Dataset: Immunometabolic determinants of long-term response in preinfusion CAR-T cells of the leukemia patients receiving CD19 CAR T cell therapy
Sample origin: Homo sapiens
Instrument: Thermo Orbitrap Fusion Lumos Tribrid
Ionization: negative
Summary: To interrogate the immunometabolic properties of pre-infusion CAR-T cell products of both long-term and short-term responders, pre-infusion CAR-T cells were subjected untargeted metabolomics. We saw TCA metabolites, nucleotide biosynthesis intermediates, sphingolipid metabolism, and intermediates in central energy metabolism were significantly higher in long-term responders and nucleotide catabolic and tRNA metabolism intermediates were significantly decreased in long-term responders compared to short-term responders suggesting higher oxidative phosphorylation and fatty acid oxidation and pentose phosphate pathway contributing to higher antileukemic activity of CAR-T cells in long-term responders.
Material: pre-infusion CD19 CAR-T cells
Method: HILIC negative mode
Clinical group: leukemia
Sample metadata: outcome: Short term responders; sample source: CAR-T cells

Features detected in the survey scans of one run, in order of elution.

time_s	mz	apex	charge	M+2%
222	113.9940	3.7e4	-	-
222	104.0208	3.7e4	-	-
222	236.9530	3.3e4	-	-
222	242.1761	3.0e5	-	-
222	198.9548	2.2e5	-	-
222	267.0904	1.2e5	-	-
222	251.1482	4.0e4	-	-
222	89.8136	3.9e4	-	-
222	165.0556	2.8e4	-	-
223	178.2918	4.8e4	-	-
223	310.1407	4.4e4	-	-
223	88.0148	2.9e4	-	-
224	199.9548	3.1e4	-	-
224	202.0993	1.1e5	-	-
224	202.1026	9.7e4	-	-
225	115.0400	3.0e5	-	-
225	122.9757	2.9e5	-	-
225	202.4755	9.7e4	3	-
225	93.0346	2.8e4	-	-
225	281.9835	4.7e4	-	-
226	229.9693	4.8e4	-	-
226	129.0557	3.0e5	-	-
226	202.0962	1.9e5	-	-
226	288.0090	1.6e5	-	-
226	288.0130	1.1e5	-	-
226	85.0060	1.1e5	-	-
226	85.0066	7.0e4	-	-
226	97.0658	5.9e4	-	-
226	135.9482	5.8e4	-	-
226	135.9501	5.5e4	-	-
226	113.9942	4.0e4	-	-
226	184.0614	3.2e4	-	-
227	250.1447	2.1e5	-	-
227	133.0506	6.2e4	-	-
227	79.9573	3.5e4	-	-
227	223.0277	2.8e4	-	-
227	228.1603	1.6e5	-	-
227	257.9388	7.9e4	-	-
227	186.0774	4.1e4	-	-
227	222.1576	2.9e4	-	-
